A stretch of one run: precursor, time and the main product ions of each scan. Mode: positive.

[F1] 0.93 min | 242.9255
(106.951, 476);
(142.035, 234);
(160.046, 999);
(178.057, 117)

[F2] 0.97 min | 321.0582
(84.081, 149);
(116.071, 57);
(130.087, 99);
(132.102, 55);
(267.133, 92);
(305.735, 60);
(309.092, 71);
(309.124, 165);
(309.154, 115);
(321.058, 999)

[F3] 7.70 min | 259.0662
(88.900, 16);
(92.047, 14);
(154.064, 15);
(158.013, 25);
(174.996, 14);
(176.024, 31);
(197.084, 48);
(216.048, 284);
(217.056, 16);
(228.048, 56);
(229.055, 25);
(230.063, 130);
(244.043, 101);
(244.252, 14);
(259.066, 999)

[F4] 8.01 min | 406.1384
(149.045, 259);
(167.056, 342);
(223.064, 999);
(225.043, 694);
(227.022, 154);
(281.051, 120);
(297.083, 125);
(299.062, 568);
(355.069, 53)

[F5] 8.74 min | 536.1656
(91.058, 108);
(149.045, 194);
(167.056, 241);
(221.085, 44);
(225.043, 47);
(239.095, 77);
(281.051, 197);
(283.031, 83);
(299.062, 999);
(308.937, 49);
(344.976, 138);
(359.028, 72);
(415.037, 162);
(503.108, 41)

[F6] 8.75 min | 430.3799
(136.089, 49);
(164.083, 394);
(165.091, 873);
(191.106, 36);
(205.123, 114);
(308.902, 42);
(430.380, 999)

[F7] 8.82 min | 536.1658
(91.058, 96);
(149.045, 191);
(167.055, 226);
(223.063, 41);
(225.043, 54);
(239.095, 72);
(281.051, 190);
(283.031, 66);
(299.062, 999);
(344.976, 159);
(359.028, 71);
(415.037, 123);
(503.109, 52)

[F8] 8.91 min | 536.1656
(91.058, 93);
(149.045, 208);
(167.055, 234);
(221.084, 41);
(223.064, 47);
(225.043, 51);
(239.095, 73);
(281.051, 189);
(283.031, 67);
(299.062, 999);
(344.977, 146);
(359.028, 86);
(415.037, 127);
(503.108, 51)

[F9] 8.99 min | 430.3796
(136.089, 44);
(164.083, 382);
(165.091, 999);
(166.095, 100);
(205.122, 119);
(309.006, 43);
(430.380, 999)

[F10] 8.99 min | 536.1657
(91.058, 97);
(149.045, 208);
(167.055, 222);
(221.084, 44);
(223.064, 42);
(225.043, 42);
(239.095, 68);
(281.051, 189);
(283.030, 60);
(299.062, 999);
(344.977, 169);
(359.029, 86);
(415.037, 132);
(503.107, 58)

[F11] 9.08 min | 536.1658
(91.058, 99);
(149.045, 206);
(167.055, 234);
(221.084, 51);
(223.064, 47);
(225.043, 46);
(239.095, 79);
(281.051, 195);
(283.030, 62);
(299.062, 999);
(344.976, 179);
(359.029, 80);
(415.037, 139);
(503.108, 53)

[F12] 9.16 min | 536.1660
(91.058, 94);
(149.045, 200);
(167.056, 240);
(221.085, 49);
(223.064, 41);
(239.096, 68);
(281.051, 197);
(283.031, 63);
(299.062, 999);
(344.977, 165);
(359.029, 84);
(415.038, 143);
(503.106, 46)

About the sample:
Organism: Mus musculus
Acquired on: Q Exactive
This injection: treatment: iron-deficient diet; extract: methanol-water (4:1); material: feces; time: day 0; method: C18 reverse phase, positive ESI, Q Exactive; health: healthy
Dataset: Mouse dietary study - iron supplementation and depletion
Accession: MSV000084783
